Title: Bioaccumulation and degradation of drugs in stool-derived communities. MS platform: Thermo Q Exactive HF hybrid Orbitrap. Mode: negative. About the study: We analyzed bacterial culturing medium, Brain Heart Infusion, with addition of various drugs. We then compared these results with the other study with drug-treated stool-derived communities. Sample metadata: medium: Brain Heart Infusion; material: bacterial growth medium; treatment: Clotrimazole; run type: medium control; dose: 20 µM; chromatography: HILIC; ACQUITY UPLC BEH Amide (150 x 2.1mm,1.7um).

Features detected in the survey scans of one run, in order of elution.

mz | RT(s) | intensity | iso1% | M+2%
221.024 | 132 | 3.9e5 | - | -
301.070 | 132 | 3.3e5 | - | -
164.874 | 132 | 3.2e5 | - | -
172.842 | 132 | 3.2e5 | - | -
192.033 | 132 | 3.1e5 | - | -
197.859 | 132 | 3.0e5 | - | -
308.102 | 132 | 3.0e5 | - | -
283.082 | 132 | 2.9e5 | - | -
174.839 | 132 | 2.9e5 | - | -
505.194 | 132 | 2.8e5 | - | -
261.046 | 132 | 2.7e5 | - | -
333.130 | 132 | 2.7e5 | - | -
435.238 | 132 | 2.7e5 | - | -
241.083 | 132 | 2.6e5 | - | -
175.024 | 132 | 2.5e5 | - | -
353.147 | 132 | 2.5e5 | - | -
359.146 | 132 | 2.5e5 | - | -
386.194 | 132 | 2.5e5 | - | -
382.193 | 132 | 2.4e5 | - | -
413.205 | 132 | 2.4e5 | - | -
271.094 | 132 | 2.4e5 | - | -
250.039 | 132 | 2.3e5 | - | -
462.213 | 132 | 2.3e5 | - | -
268.088 | 132 | 2.2e5 | - | -
293.091 | 132 | 2.0e5 | - | -
246.044 | 132 | 2.0e5 | - | -
407.207 | 132 | 1.9e5 | - | -
362.130 | 132 | 1.8e5 | - | -
491.215 | 132 | 1.7e5 | - | -
287.125 | 132 | 1.6e5 | - | -
718.369 | 132 | 1.6e5 | - | -
154.868 | 132 | 1.6e5 | - | -
96.969 | 133 | 1.6e6 | - | -
356.129 | 133 | 1.5e6 | 17 | -
392.106 | 133 | 1.3e6 | 14 | 43
302.151 | 133 | 1.2e6 | 28 | -
463.197 | 133 | 1.0e6 | - | -
427.220 | 133 | 9.2e5 | - | -
210.931 | 133 | 9.1e5 | - | -
266.091 | 133 | 8.2e5 | - | -
127.025 | 133 | 7.9e5 | - | -
592.292 | 133 | 7.6e5 | 52 | 34
166.017 | 133 | 6.7e5 | - | -
338.128 | 133 | 6.2e5 | - | -
183.015 | 133 | 5.3e5 | - | -
132.946 | 133 | 5.2e5 | - | -
227.033 | 133 | 5.0e5 | - | -
159.845 | 133 | 5.0e5 | - | -
234.044 | 133 | 4.8e5 | - | -
374.116 | 133 | 4.4e5 | - | -
230.153 | 133 | 4.1e5 | - | -
602.331 | 133 | 3.8e5 | - | -
320.125 | 133 | 3.7e5 | - | -
164.797 | 133 | 3.5e5 | - | -
407.113 | 133 | 3.5e5 | - | -
473.254 | 133 | 3.5e5 | - | -
301.141 | 133 | 3.4e5 | - | -
465.194 | 133 | 3.1e5 | - | -
246.098 | 133 | 3.0e5 | - | -
289.140 | 133 | 3.0e5 | - | -
202.072 | 133 | 2.9e5 | - | -
254.016 | 133 | 2.8e5 | - | -
157.862 | 133 | 2.7e5 | - | -
285.146 | 133 | 2.6e5 | - | -
384.169 | 133 | 2.5e5 | - | -
226.108 | 133 | 2.2e5 | - | -
348.193 | 133 | 2.2e5 | - | -
174.040 | 133 | 2.2e5 | - | -
269.037 | 133 | 2.1e5 | - | -
371.136 | 133 | 1.9e5 | - | -
83.530 | 133 | 1.9e5 | - | -
74.535 | 133 | 1.8e5 | - | -
83.529 | 133 | 1.8e5 | - | -
66.284 | 133 | 1.7e5 | - | -
353.112 | 133 | 1.7e5 | - | -
302.066 | 133 | 1.6e5 | - | -
248.104 | 133 | 1.6e5 | - | -
233.060 | 133 | 1.5e5 | - | -
111.008 | 133 | 1.5e5 | - | -
475.254 | 133 | 1.3e5 | - | -
208.934 | 133 | 1.5e6 | - | -
564.260 | 133 | 1.3e6 | 35 | 35
380.141 | 133 | 1.2e6 | - | -
687.421 | 133 | 7.7e5 | 51 | -
136.891 | 133 | 6.6e5 | - | -
185.166 | 133 | 6.3e5 | - | -
482.299 | 133 | 4.3e5 | - | -
651.326 | 133 | 4.3e5 | - | -
174.946 | 133 | 4.2e5 | - | -
236.929 | 133 | 2.6e5 | - | -
320.136 | 133 | 2.4e5 | - | -
172.957 | 133 | 2.2e5 | - | -
254.151 | 133 | 2.1e5 | - | -
451.179 | 133 | 1.9e5 | - | -
360.178 | 133 | 1.7e5 | - | -
199.072 | 133 | 1.4e5 | - | -
336.170 | 133 | 1.3e6 | 22 | 38
453.195 | 133 | 5.7e5 | 31 | 36
429.182 | 133 | 4.9e5 | 42 | -
285.076 | 133 | 2.8e5 | - | -
292.136 | 133 | 2.8e5 | - | -
264.099 | 133 | 2.7e5 | - | -
219.008 | 133 | 2.7e5 | - | -
274.141 | 133 | 2.5e5 | - | -
100.933 | 133 | 2.4e5 | - | -
558.334 | 133 | 2.2e5 | - | -
302.561 | 133 | 1.9e5 | - | -
144.969 | 133 | 1.8e5 | - | -
66.283 | 133 | 1.5e5 | - | -
468.247 | 133 | 1.3e5 | - | -
417.218 | 134 | 8.1e5 | 19 | -
290.139 | 134 | 7.4e5 | - | -
326.115 | 134 | 5.3e5 | - | -
372.144 | 134 | 4.5e5 | - | -
261.055 | 134 | 3.9e5 | - | -
89.969 | 134 | 3.1e5 | - | -
328.113 | 134 | 3.0e5 | - | -
363.111 | 134 | 2.6e5 | - | -
82.971 | 134 | 1.2e6 | - | -
70.945 | 134 | 6.8e5 | - | -
368.102 | 134 | 5.8e5 | - | -
142.972 | 134 | 5.2e5 | - | -
140.975 | 134 | 4.9e5 | - | -
332.126 | 134 | 4.7e5 | - | -
72.942 | 134 | 4.6e5 | - | -
327.135 | 134 | 4.4e5 | - | -
158.045 | 134 | 4.3e5 | - | -
195.976 | 134 | 3.6e5 | - | -
87.972 | 134 | 3.2e5 | - | -
193.979 | 134 | 2.8e5 | - | -
279.099 | 134 | 2.7e5 | - | -
135.894 | 134 | 2.7e5 | - | -
329.127 | 135 | 1.1e6 | - | -
331.125 | 135 | 3.2e5 | - | -
198.954 | 135 | 1.4e5 | - | -
238.041 | 135 | 6.5e5 | - | -
215.082 | 135 | 4.6e5 | - | -
156.847 | 135 | 2.2e5 | - | -
364.185 | 135 | 1.7e5 | - | -
155.865 | 136 | 1.0e6 | - | -
162.875 | 136 | 9.6e5 | - | -
200.067 | 136 | 9.4e5 | - | -
328.094 | 136 | 9.2e5 | - | -
362.185 | 136 | 8.4e5 | - | -
334.177 | 136 | 6.8e5 | - | -
221.024 | 136 | 6.6e5 | - | -
370.154 | 136 | 6.5e5 | - | -
488.262 | 136 | 6.4e5 | - | -
170.056 | 136 | 6.1e5 | - | -
423.181 | 136 | 6.0e5 | - | -
152.002 | 136 | 5.4e5 | - | -
231.098 | 136 | 5.3e5 | - | -
290.104 | 136 | 4.1e5 | - | -
228.037 | 136 | 3.6e5 | - | -
212.056 | 136 | 3.6e5 | - | -
483.246 | 136 | 3.6e5 | - | -
239.044 | 136 | 3.5e5 | - | -
330.167 | 136 | 3.4e5 | - | -
319.094 | 136 | 3.4e5 | - | -
159.029 | 136 | 3.3e5 | - | -
164.875 | 136 | 3.3e5 | - | -
449.181 | 136 | 3.1e5 | - | -
247.076 | 136 | 2.8e5 | - | -
245.078 | 136 | 2.7e5 | - | -
229.083 | 136 | 2.6e5 | - | -
461.170 | 136 | 2.5e5 | - | -
425.193 | 136 | 2.3e5 | - | -
146.045 | 136 | 2.2e5 | - | -
443.288 | 136 | 2.1e5 | - | -
115.039 | 136 | 2.1e5 | - | -
284.125 | 136 | 2.1e5 | - | -
193.090 | 136 | 1.8e5 | - | -
322.098 | 136 | 1.4e5 | - | -
369.178 | 136 | 1.5e6 | 19 | -
245.114 | 136 | 1.3e6 | - | -
205.839 | 136 | 1.3e6 | - | -
207.836 | 136 | 1.3e6 | - | -
162.801 | 136 | 1.1e6 | - | -
182.031 | 136 | 1.1e6 | - | -
252.057 | 136 | 9.3e5 | - | -
527.192 | 136 | 8.6e5 | - | -
215.067 | 136 | 8.2e5 | - | -
366.180 | 136 | 7.6e5 | - | -
247.049 | 136 | 7.5e5 | - | -
300.157 | 136 | 7.0e5 | - | -
316.151 | 136 | 6.8e5 | - | -
158.082 | 136 | 6.8e5 | - | -
407.152 | 136 | 5.8e5 | - | -
254.067 | 136 | 5.2e5 | - | -
167.001 | 136 | 4.6e5 | - | -
257.114 | 136 | 4.3e5 | - | -
183.082 | 136 | 4.0e5 | - | -
462.246 | 136 | 3.7e5 | - | -
252.112 | 136 | 3.4e5 | - | -
352.183 | 136 | 3.0e5 | - | -
386.157 | 136 | 2.9e5 | - | -
247.039 | 136 | 2.9e5 | - | -
495.205 | 136 | 2.8e5 | - | -
491.215 | 136 | 2.6e5 | - | -
225.088 | 136 | 2.5e5 | - | -
275.071 | 136 | 2.1e5 | - | -
479.265 | 136 | 2.0e5 | - | -
172.061 | 136 | 1.7e5 | - | -
241.119 | 136 | 1.5e5 | - | -
373.189 | 136 | 1.4e5 | - | -
88.003 | 136 | 1.3e5 | - | -
199.108 | 136 | 1.3e5 | - | -
421.204 | 136 | 7.5e5 | - | -
466.231 | 136 | 4.2e5 | - | -
102.019 | 136 | 1.3e5 | - | -
68.995 | 137 | 7.6e5 | - | -
95.807 | 137 | 3.6e5 | - | -
457.163 | 137 | 3.3e5 | - | -
415.202 | 137 | 3.2e5 | - | -
196.072 | 137 | 3.2e5 | - | -
95.809 | 137 | 2.6e5 | - | -
222.088 | 137 | 1.6e5 | - | -
118.930 | 137 | 1.5e6 | - | -
467.192 | 137 | 1.4e6 | 17 | -
406.117 | 137 | 1.3e6 | - | -
445.128 | 137 | 1.1e6 | - | -
238.004 | 137 | 1.0e6 | - | -
279.012 | 137 | 8.1e5 | - | -
120.927 | 137 | 6.5e5 | - | -
407.173 | 137 | 6.2e5 | - | -
210.077 | 137 | 4.7e5 | - | -
551.320 | 137 | 4.4e5 | 35 | -
360.976 | 137 | 4.4e5 | - | -
166.078 | 137 | 4.3e5 | - | -
208.114 | 137 | 4.1e5 | - | -
116.050 | 137 | 4.0e5 | - | -
240.001 | 137 | 3.6e5 | - | -
166.075 | 137 | 3.1e5 | - | -
249.088 | 137 | 2.9e5 | - | -
321.966 | 137 | 1.9e5 | - | -
163.482 | 137 | 1.7e5 | - | -
241.038 | 138 | 5.8e5 | - | -
490.079 | 138 | 5.3e5 | - | -
165.068 | 138 | 4.8e5 | - | -
405.927 | 138 | 3.1e5 | - | -
551.153 | 138 | 2.2e5 | - | -
62.008 | 138 | 2.1e5 | - | -
62.009 | 138 | 2.1e5 | - | -
417.226 | 138 | 1.4e6 | 18 | -
291.146 | 138 | 1.3e6 | 16 | -
184.072 | 138 | 8.6e5 | - | -
499.918 | 138 | 7.0e5 | - | -
454.967 | 138 | 5.4e5 | - | -
242.078 | 138 | 4.9e5 | - | -
535.030 | 138 | 4.5e5 | - | -
583.879 | 138 | 4.0e5 | - | -
288.084 | 138 | 3.6e5 | - | -
238.131 | 138 | 3.4e5 | - | -
292.075 | 138 | 3.1e5 | - | -
342.178 | 138 | 2.8e5 | - | -
543.191 | 138 | 2.8e5 | - | -
538.929 | 138 | 2.3e5 | - | -
288.851 | 138 | 1.9e5 | - | -
325.000 | 138 | 1.7e5 | - | -
397.246 | 138 | 6.7e5 | 24 | -
431.230 | 138 | 4.4e5 | 28 | -
333.122 | 138 | 2.6e5 | - | -
667.841 | 138 | 1.8e5 | - | -
257.068 | 138 | 1.6e5 | - | -
215.087 | 138 | 1.6e5 | - | -
585.877 | 138 | 1.4e5 | - | -
384.154 | 138 | 1.4e5 | - | -
245.093 | 138 | 1.4e5 | - | -
291.099 | 139 | 1.1e6 | 12 | -
425.204 | 139 | 5.4e5 | 21 | -
337.152 | 139 | 3.2e5 | - | -
410.170 | 139 | 3.1e5 | - | -
370.815 | 139 | 2.9e5 | - | -
214.919 | 139 | 2.9e5 | - | -
153.031 | 139 | 2.1e5 | - | -
718.688 | 139 | 2.0e5 | - | -
300.135 | 139 | 1.9e5 | - | -
211.062 | 139 | 1.8e5 | - | -
372.813 | 139 | 1.8e5 | - | -
464.805 | 139 | 1.4e6 | - | -
261.124 | 139 | 1.3e6 | 14 | -
299.138 | 139 | 1.1e6 | - | -
363.179 | 139 | 1.0e6 | - | -
548.767 | 139 | 8.7e5 | - | -
247.112 | 139 | 6.5e5 | 12 | -
381.972 | 139 | 6.1e5 | - | -
409.184 | 139 | 5.5e5 | - | -
298.010 | 139 | 4.7e5 | - | -
466.803 | 139 | 4.2e5 | - | -
632.729 | 139 | 4.0e5 | - | -
465.933 | 139 | 3.7e5 | - | -
549.895 | 139 | 3.0e5 | - | -
345.086 | 139 | 2.1e5 | - | -
716.691 | 139 | 2.0e5 | - | -
282.156 | 139 | 1.8e5 | - | -
383.970 | 139 | 1.7e5 | - | -
279.084 | 139 | 1.6e5 | - | -
375.060 | 139 | 1.5e5 | - | -
717.818 | 139 | 1.4e5 | - | -
540.736 | 139 | 1.3e5 | - | -
151.060 | 140 | 1.6e6 | 6 | -
200.067 | 140 | 5.3e5 | - | -
550.765 | 140 | 3.8e5 | - | -
634.726 | 140 | 2.7e5 | - | -
176.092 | 140 | 2.3e5 | - | -
131.084 | 140 | 2.1e5 | - | -
454.777 | 140 | 1.7e5 | - | -
439.220 | 140 | 1.7e5 | - | -
197.066 | 140 | 7.9e5 | - | -
243.062 | 140 | 7.0e5 | - | -
429.218 | 140 | 5.0e5 | 22 | -
224.115 | 140 | 3.7e5 | - | -
170.057 | 140 | 3.6e5 | - | -
468.148 | 140 | 2.6e5 | 27 | -
196.947 | 140 | 2.4e5 | - | -
538.738 | 140 | 1.7e5 | - | -
243.171 | 140 | 1.6e5 | - | -
211.082 | 140 | 1.6e5 | - | -
318.158 | 140 | 1.1e6 | - | -
311.102 | 140 | 1.0e6 | 13 | 8
310.151 | 140 | 7.7e5 | - | -
332.165 | 140 | 5.5e5 | 15 | -
364.163 | 140 | 3.6e5 | - | -
333.178 | 141 | 4.5e5 | - | -
287.173 | 141 | 4.4e5 | - | -
395.063 | 141 | 1.6e5 | - | -
130.115 | 141 | 5.5e5 | - | -
237.099 | 141 | 3.3e5 | - | -
498.202 | 141 | 1.7e5 | - | -
172.097 | 141 | 1.6e5 | - | -
301.073 | 141 | 1.5e5 | - | -
293.151 | 142 | 7.8e5 | 15 | -
357.214 | 142 | 6.3e5 | 20 | -
210.124 | 142 | 4.1e5 | - | -
185.045 | 142 | 3.7e5 | - | -
263.117 | 142 | 2.5e5 | - | -
260.071 | 142 | 2.2e5 | - | -
455.288 | 142 | 2.2e5 | - | -
389.194 | 142 | 2.0e5 | - | -
228.137 | 142 | 2.0e5 | - | -
147.066 | 142 | 1.9e5 | - | -
323.149 | 142 | 1.9e5 | - | -
232.119 | 142 | 1.7e5 | - | -
428.251 | 142 | 1.5e5 | - | -
183.150 | 142 | 1.4e5 | - | -
265.989 | 142 | 9.8e5 | - | -
360.131 | 142 | 7.2e5 | - | -
229.083 | 142 | 7.1e5 | - | -
210.088 | 142 | 6.9e5 | - | -
336.170 | 142 | 6.1e5 | - | -
406.105 | 142 | 5.8e5 | 21 | -
348.160 | 142 | 5.7e5 | 16 | -
364.188 | 142 | 5.4e5 | 22 | -
491.194 | 142 | 5.3e5 | - | -
448.231 | 142 | 5.2e5 | - | -
480.257 | 142 | 4.9e5 | 19 | -
61.987 | 142 | 4.2e5 | - | -
361.107 | 142 | 4.2e5 | - | -
377.194 | 142 | 4.0e5 | - | -
362.176 | 142 | 3.8e5 | - | -
334.178 | 142 | 3.4e5 | - | -
399.189 | 142 | 2.5e5 | - | -
180.899 | 142 | 2.4e5 | - | -
279.099 | 142 | 2.3e5 | - | -
424.122 | 142 | 2.1e5 | - | -
194.012 | 142 | 2.1e5 | - | -
385.246 | 142 | 1.8e5 | - | -
231.992 | 142 | 1.8e5 | - | -
218.103 | 142 | 1.7e5 | - | -
390.152 | 142 | 1.7e5 | - | -
415.257 | 142 | 1.7e5 | - | -
183.041 | 142 | 1.6e5 | - | -
359.979 | 142 | 1.6e5 | - | -
346.162 | 142 | 1.6e5 | - | -
477.284 | 142 | 1.5e5 | - | -
123.056 | 142 | 1.5e5 | - | -
239.078 | 142 | 1.4e5 | - | -
366.180 | 142 | 1.4e5 | - | -
461.241 | 142 | 1.4e5 | - | -
413.205 | 142 | 1.4e5 | - | -
136.909 | 142 | 1.3e5 | - | -
113.024 | 143 | 1.4e6 | 7 | -
527.248 | 143 | 1.0e6 | 24 | -
266.088 | 143 | 1.0e6 | - | -
256.059 | 143 | 9.5e5 | - | -
71.013 | 143 | 8.8e5 | - | -
254.067 | 143 | 7.6e5 | 16 | -
143.034 | 143 | 7.4e5 | - | -
189.040 | 143 | 6.1e5 | - | -
360.099 | 143 | 5.4e5 | - | -
201.088 | 143 | 5.0e5 | - | -
401.241 | 143 | 4.3e5 | - | -
350.172 | 143 | 4.1e5 | - | -
284.071 | 143 | 4.1e5 | - | -
220.082 | 143 | 4.0e5 | - | -
128.071 | 143 | 4.0e5 | - | -
272.125 | 143 | 3.8e5 | - | -
172.061 | 143 | 3.4e5 | - | -
267.986 | 143 | 3.4e5 | - | -
356.138 | 143 | 3.3e5 | - | -
